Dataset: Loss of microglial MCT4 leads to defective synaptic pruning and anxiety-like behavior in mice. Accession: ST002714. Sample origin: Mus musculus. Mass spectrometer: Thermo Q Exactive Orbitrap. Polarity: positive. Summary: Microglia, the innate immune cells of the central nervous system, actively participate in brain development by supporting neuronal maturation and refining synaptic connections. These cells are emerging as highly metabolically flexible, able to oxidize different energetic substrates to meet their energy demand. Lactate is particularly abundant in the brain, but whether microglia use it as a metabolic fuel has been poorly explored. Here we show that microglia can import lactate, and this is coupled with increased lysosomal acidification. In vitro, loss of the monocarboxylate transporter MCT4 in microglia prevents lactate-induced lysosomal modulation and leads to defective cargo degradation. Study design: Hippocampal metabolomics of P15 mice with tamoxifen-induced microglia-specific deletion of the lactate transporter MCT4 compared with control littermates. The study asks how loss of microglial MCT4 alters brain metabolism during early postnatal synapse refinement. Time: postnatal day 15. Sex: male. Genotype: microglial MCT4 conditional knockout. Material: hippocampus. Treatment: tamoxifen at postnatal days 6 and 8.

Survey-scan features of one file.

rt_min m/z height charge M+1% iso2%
0.58 232.923 6.3e4 - - -
0.58 143.981 6.3e4 - - -
0.58 141.965 5.9e4 - - -
0.59 296.966 6.1e5 - - -
0.59 265.016 5.6e5 - - -
0.59 169.046 5.3e5 - - -
0.59 194.975 4.8e5 - - -
0.59 95.546 4.3e5 - - -
0.59 151.950 4.0e5 1 14 67
0.59 111.010 3.8e5 - - -
0.59 167.964 3.5e5 - - -
0.59 239.967 2.3e5 - - -
0.59 169.961 1.8e5 - - -
0.59 280.993 1.8e5 - - -
0.59 121.958 1.7e5 - - -
0.59 171.959 1.7e5 - - -
0.59 267.013 1.6e5 - - -
0.59 243.997 1.6e5 - - -
0.59 126.595 1.5e5 - - -
0.59 244.947 1.4e5 - - -
0.59 323.927 1.3e5 - - -
0.59 85.076 1.3e5 - - -
0.59 105.963 1.1e5 - - -
0.59 86.993 1.1e5 - - -
0.59 112.021 1.0e5 - - -
0.59 298.188 9.7e4 - - -
0.59 171.044 9.2e4 - - -
0.59 159.149 8.6e4 - - -
0.59 86.097 8.6e4 - - -
0.59 177.996 8.5e4 - - -
0.59 162.985 8.2e4 - - -
0.59 68.982 8.1e4 - - -
0.59 142.035 7.7e4 - - -
0.59 142.991 5.5e4 - - -
0.59 98.961 5.2e4 - - -
0.59 336.910 4.8e4 - - -
0.60 109.076 2.2e5 - - -
0.60 95.542 9.6e4 - - -
0.60 174.161 9.3e4 - - -
0.60 96.535 7.9e4 - - -
0.61 133.097 6.1e5 - - -
0.61 112.555 5.6e5 - - -
0.61 298.097 5.1e5 - - -
0.61 116.071 4.0e5 - - -
0.61 198.088 3.8e5 - - -
0.61 129.102 3.8e5 - - -
0.61 215.088 3.5e5 - - -
0.61 241.130 2.9e5 - - -
0.61 200.076 2.1e5 - - -
0.61 224.103 1.9e5 - - -
0.61 144.102 1.5e5 - - -
0.61 161.129 6.2e5 - - -
0.61 188.176 5.6e5 - - -
0.61 236.907 4.1e5 - - -
0.61 269.020 2.9e5 - - -
0.61 246.182 2.8e5 - - -
0.61 229.155 1.7e5 - - -
0.61 204.957 1.5e5 - - -
0.62 200.041 6.0e5 - - -
0.62 223.025 5.5e5 - - -
0.62 205.155 4.5e5 - - -
0.62 456.844 3.0e5 - - -
0.62 185.069 2.3e5 - - -
0.62 540.805 2.1e5 - - -
0.62 372.882 2.0e5 - - -
0.62 196.878 1.3e5 - - -
0.62 65.061 9.3e4 - - -
0.62 336.843 6.2e5 - - -
0.62 782.734 6.1e5 - - -
0.62 530.850 5.8e5 - - -
0.62 480.834 5.3e5 - - -
0.62 231.989 5.1e5 - - -
0.62 352.817 4.8e5 - - -
0.62 446.888 4.5e5 - - -
0.62 766.760 4.3e5 - - -
0.62 268.855 3.6e5 - - -
0.62 682.799 3.3e5 - - -
0.62 404.830 3.3e5 - - -
0.62 213.075 3.2e5 - - -
0.62 235.057 3.1e5 - - -
0.62 472.818 3.0e5 - - -
0.62 201.089 2.8e5 - - -
0.62 396.872 2.7e5 - - -
0.62 488.792 2.6e5 - - -
0.62 598.837 2.5e5 - - -
0.62 750.786 2.4e5 - - -
0.62 197.101 2.4e5 - - -
0.62 556.779 2.2e5 - - -
0.62 367.964 2.0e5 - - -
0.62 420.804 2.0e5 - - -
0.62 464.860 1.8e5 - - -
0.62 299.976 1.5e5 - - -
0.62 624.767 1.5e5 - - -
0.62 284.137 1.3e5 - - -
0.62 338.841 1.0e5 - - -
0.62 166.951 7.6e4 - - -
0.63 564.796 5.7e5 - - -
0.63 79.990 5.6e5 - - -
0.63 328.885 3.7e5 - - -
0.63 265.112 3.2e5 - - -
0.63 108.949 2.3e5 - - -
0.64 151.048 6.1e5 - - -
0.64 187.958 4.4e5 - - -
0.64 120.966 3.0e5 - - -
0.64 254.019 2.5e5 - - -
0.64 238.045 2.2e5 - - -
0.65 310.974 5.5e5 - - -
0.65 399.145 5.0e5 - - -
0.65 304.997 3.6e5 - - -
0.65 419.088 3.4e5 - - -
0.65 224.027 2.9e5 - - -
0.65 181.980 1.9e5 - - -
0.65 288.992 6.2e5 - - -
0.65 451.964 6.1e5 - - -
0.65 68.050 5.9e5 - - -
0.65 539.052 5.8e5 - - -
0.65 376.051 5.6e5 - - -
0.65 331.070 5.6e5 - - -
0.65 509.089 5.4e5 - - -
0.65 541.019 5.3e5 - - -
0.65 430.013 5.2e5 - - -
0.65 223.075 5.2e5 - - -
0.65 215.070 4.9e5 - - -
0.65 293.146 4.8e5 - - -
0.65 400.029 4.5e5 - - -
0.65 561.004 4.2e5 - - -
0.65 173.495 4.0e5 - - -
0.65 642.085 3.9e5 - - -
0.65 525.043 3.7e5 - - -
0.65 347.044 3.6e5 - - -
0.65 309.088 3.4e5 - - -
0.65 626.081 3.3e5 - - -
0.65 325.092 3.2e5 - - -
0.65 207.998 3.1e5 - - -
0.65 201.019 2.7e5 - - -
0.65 344.033 1.1e5 - - -
0.66 420.015 6.0e5 - - -
0.66 289.079 6.0e5 - - -
0.66 110.027 5.9e5 - - -
0.66 398.090 5.8e5 - - -
0.66 108.011 5.7e5 - - -
0.66 345.983 5.7e5 - - -
0.66 795.115 5.2e5 - - -
0.66 279.048 4.9e5 - - -
0.66 416.004 4.9e5 - - -
0.66 545.087 4.0e5 - - -
0.66 131.047 3.7e5 - - -
0.66 554.985 3.7e5 - - -
0.66 216.063 3.7e5 - - -
0.66 295.057 3.5e5 - - -
0.66 294.130 3.3e5 - - -
0.66 330.010 3.1e5 - - -
0.66 561.060 2.5e5 - - -
0.66 128.071 2.5e5 - - -
0.66 456.085 2.4e5 - - -
0.66 545.030 2.3e5 - - -
0.66 445.974 2.0e5 - - -
0.66 447.067 2.0e5 - - -
0.66 191.103 6.1e5 - - -
0.66 167.049 5.9e5 - - -
0.66 127.022 5.4e5 - - -
0.66 253.032 4.2e5 - - -
0.66 555.026 4.0e5 - - -
0.66 214.051 3.6e5 - - -
0.66 298.993 3.6e5 - - -
0.66 276.119 3.2e5 - - -
0.66 125.000 3.1e5 - - -
0.66 427.095 2.6e5 - - -
0.66 320.961 2.4e5 - - -
0.66 326.938 9.8e4 - - -
0.67 315.143 6.1e5 - - -
0.67 144.028 4.4e5 - - -
0.67 283.045 4.2e5 - - -
0.67 121.012 4.2e5 - - -
0.67 452.009 4.2e5 - - -
0.67 127.019 3.9e5 - - -
0.67 449.073 3.5e5 - - -
0.67 404.088 3.3e5 - - -
0.67 288.984 2.7e5 - - -
0.67 279.074 2.5e5 - - -
0.67 362.015 2.5e5 - - -
0.67 274.995 2.2e5 - - -
0.67 311.022 2.0e5 - - -
0.67 99.055 1.3e5 - - -
0.67 158.962 3.9e5 - - -
0.67 243.074 2.9e5 - - -
0.67 346.040 2.0e5 - - -
0.68 283.019 6.0e5 - - -
0.68 664.118 5.4e5 - - -
0.68 189.124 4.6e5 - - -
0.68 326.995 3.8e5 - - -
0.68 122.027 3.4e5 - - -
0.68 119.993 3.0e5 - - -
0.68 159.050 2.9e5 - - -
0.68 292.103 2.5e5 - - -
0.68 386.026 5.5e5 - - -
0.68 149.941 5.2e5 - - -
0.68 261.994 5.0e5 - - -
0.68 274.092 4.5e5 - - -
0.68 237.956 3.2e5 - - -
0.68 246.022 3.2e5 - - -
0.68 408.090 2.5e5 - - -
0.68 318.945 2.5e5 - - -
0.69 148.067 2.8e5 - - -
0.69 474.069 5.6e5 - - -
0.69 231.098 3.9e5 - - -
0.69 187.108 3.5e5 - - -
0.69 189.040 2.9e5 - - -
0.70 245.161 6.0e5 - - -
0.70 233.113 5.8e5 - - -
0.70 217.130 5.7e5 - - -
0.70 95.013 5.7e5 - - -
0.70 76.022 5.6e5 - - -
0.70 245.077 5.5e5 - - -
0.70 282.120 5.3e5 - - -
0.70 153.041 5.2e5 - - -
0.70 305.098 5.1e5 - - -
0.70 85.028 4.9e5 - - -
0.70 175.002 4.8e5 - - -
0.70 242.087 4.8e5 - - -
0.70 231.170 4.6e5 - - -
0.70 400.158 4.6e5 - - -
0.70 196.013 4.6e5 - - -
0.70 177.523 4.4e5 - - -
0.70 449.110 4.3e5 - - -
0.70 148.097 4.3e5 - - -
0.70 406.007 4.1e5 - - -
0.70 224.128 4.1e5 - - -
0.70 173.042 3.8e5 - - -
0.70 487.025 3.8e5 - - -
0.70 166.073 3.8e5 - - -
0.70 490.074 3.7e5 - - -
0.70 97.029 3.6e5 - - -
0.70 265.086 3.6e5 - - -
0.70 124.053 3.3e5 - - -
0.70 459.987 3.3e5 - - -
0.70 163.054 3.2e5 - - -
0.70 261.539 3.1e5 - - -
0.70 119.036 3.0e5 - - -
0.70 174.088 3.0e5 - - -
0.70 166.015 2.8e5 - - -
0.70 390.034 2.8e5 - - -
0.70 162.022 2.8e5 - - -
0.70 537.059 2.7e5 - - -
0.70 144.102 2.6e5 - - -
0.70 142.032 2.6e5 - - -
0.70 77.021 2.6e5 - - -
0.70 189.087 2.0e5 - - -
0.70 230.959 1.8e5 - - -
0.70 224.077 1.8e5 - - -
0.70 236.978 1.6e5 - - -
0.70 173.523 1.6e5 - - -
0.70 103.050 1.2e5 - - -
0.70 372.040 1.1e5 - - -
0.70 157.010 6.2e5 - - -
0.70 262.165 5.4e5 - - -
0.70 362.010 4.9e5 - - -
0.70 137.516 4.0e5 - - -
0.70 195.521 3.7e5 - - -
0.70 354.989 3.2e5 - - -
0.70 256.103 3.2e5 - - -
0.70 277.032 2.7e5 - - -
0.70 194.036 2.6e5 - - -
0.70 369.962 2.5e5 - - -
0.70 373.086 2.0e5 - - -
0.70 524.103 1.9e5 - - -
0.70 208.133 1.8e5 - - -
0.70 278.064 1.2e5 - - -
0.70 169.086 1.0e5 - - -
0.71 90.008 1.8e5 - - -
0.71 260.992 3.4e5 - - -
0.71 235.993 3.1e5 - - -
0.71 113.000 2.5e5 - - -
0.71 169.537 2.0e5 - - -
0.71 150.128 1.7e5 - - -
0.71 302.019 1.5e5 - - -
0.71 232.013 9.6e4 - - -
0.72 265.951 3.9e5 - - -
0.72 170.961 1.9e5 - - -
0.72 153.066 1.9e5 - - -
0.72 223.964 1.4e5 - - -
0.72 339.057 8.7e4 - - -
0.72 163.956 2.0e5 - - -
0.72 367.150 1.7e5 - - -
0.72 133.927 1.3e5 - - -
0.72 140.523 9.6e4 - - -
0.72 124.039 7.0e4 - - -
0.73 88.076 5.7e5 - - -
0.73 213.983 5.2e5 - - -
0.73 327.952 3.9e5 - - -
0.73 158.013 3.6e5 - - -
0.73 211.039 3.1e5 - - -
0.73 261.037 2.9e5 - - -
0.73 253.008 2.9e5 - - -
0.73 225.016 2.7e5 - - -
0.73 284.134 2.6e5 - - -
0.73 368.978 2.2e5 - - -
0.73 195.029 2.1e5 - - -
0.73 229.907 2.0e5 - - -
0.73 306.978 2.0e5 - - -
0.73 243.026 1.9e5 - - -
0.73 168.016 1.8e5 - - -
0.73 221.004 1.8e5 - - -
0.73 236.972 1.7e5 - - -
0.73 190.980 1.7e5 - - -
0.73 106.023 1.5e5 - - -
0.73 162.034 1.4e5 - - -
0.73 140.996 1.3e5 - - -
0.73 177.534 1.3e5 - - -
0.73 287.933 1.1e5 - - -
0.73 181.006 1.0e5 - - -
0.73 270.933 9.9e4 - - -
0.73 190.029 8.7e4 - - -
0.73 301.996 8.5e4 - - -
0.73 192.024 8.1e4 - - -
0.74 126.537 3.2e5 - - -
0.74 239.936 2.2e5 - - -
0.74 193.029 1.5e5 - - -
0.74 232.962 1.5e5 - - -
0.74 349.934 1.4e5 - - -
0.74 355.983 1.2e5 - - -
0.74 152.030 1.0e5 - - -
0.74 296.056 9.1e4 - - -
0.74 264.990 8.2e4 - - -
0.74 137.000 7.7e4 - - -
0.74 106.539 3.3e5 - - -
0.74 353.006 1.4e5 - - -
0.74 242.525 1.0e5 - - -
0.74 94.012 7.9e4 - - -
0.75 160.006 2.6e5 - - -
0.75 97.969 2.4e5 - - -
0.75 225.956 2.4e5 - - -
0.75 104.964 2.4e5 - - -
0.75 130.018 2.2e5 - - -
0.75 90.009 2.2e5 - - -
0.75 153.034 1.5e5 - - -
0.75 95.031 1.5e5 - - -
0.75 118.979 1.2e5 - - -
0.75 110.017 1.1e5 - - -
0.75 283.962 1.1e5 - - -
0.75 122.974 1.1e5 - - -
0.75 154.985 1.0e5 - - -
0.75 176.499 9.0e4 - - -
0.75 106.520 8.9e4 - - -
0.75 131.011 8.9e4 - - -
0.75 128.981 8.9e4 - - -
0.75 419.989 8.0e4 - - -
0.75 156.024 6.6e4 - - -
0.75 212.012 5.8e4 - - -
0.75 134.040 6.2e5 - - -
0.75 163.133 4.6e5 - - -
0.75 135.003 4.4e5 - - -
0.75 177.958 3.9e5 - - -
0.75 142.948 3.5e5 - - -
0.75 291.907 3.0e5 - - -
0.75 123.051 2.7e5 - - -
0.75 112.007 2.4e5 - - -
0.75 130.509 2.0e5 - - -
0.75 209.984 1.6e5 - - -
0.75 110.016 1.5e5 - - -
0.75 332.934 1.3e5 - - -
0.75 174.034 1.3e5 - - -
0.75 275.935 1.3e5 - - -
0.75 154.984 1.3e5 - - -
0.75 202.485 1.1e5 - - -
0.75 116.986 1.1e5 - - -
0.75 331.915 1.1e5 - - -
0.75 189.957 9.0e4 - - -
0.75 110.025 7.7e4 - - -
0.75 164.930 7.4e4 - - -
0.75 224.480 5.8e4 - - -
0.76 86.026 4.0e5 - - -
0.76 222.012 1.2e5 - - -
0.76 178.992 6.2e4 - - -
0.76 128.987 5.6e4 - - -
0.76 230.009 1.5e5 - - -
0.76 428.028 1.3e5 - - -
0.77 210.471 7.5e4 - - -
0.77 182.029 1.9e5 - - -
0.77 164.991 6.2e4 - - -
0.77 191.935 6.1e4 - - -
0.77 141.994 5.8e4 - - -
0.78 229.975 4.2e5 - - -
0.78 444.001 2.6e5 1 22 -
0.78 235.031 2.2e5 - - -
0.78 216.018 1.8e5 - - -
0.78 386.047 1.7e5 - - -
0.78 500.951 1.6e5 - - -
0.78 393.018 1.3e5 - - -
0.78 243.017 1.1e5 - - -
0.78 448.979 1.1e5 - - -
0.78 83.058 8.5e4 - - -
0.78 328.916 7.9e4 - - -
0.78 102.038 7.7e4 - - -
0.78 287.889 7.7e4 - - -
0.78 484.978 7.3e4 - - -
0.78 242.536 7.2e4 - - -
0.78 186.993 6.8e4 - - -
0.78 224.949 6.5e4 - - -
0.78 130.534 6.0e4 - - -
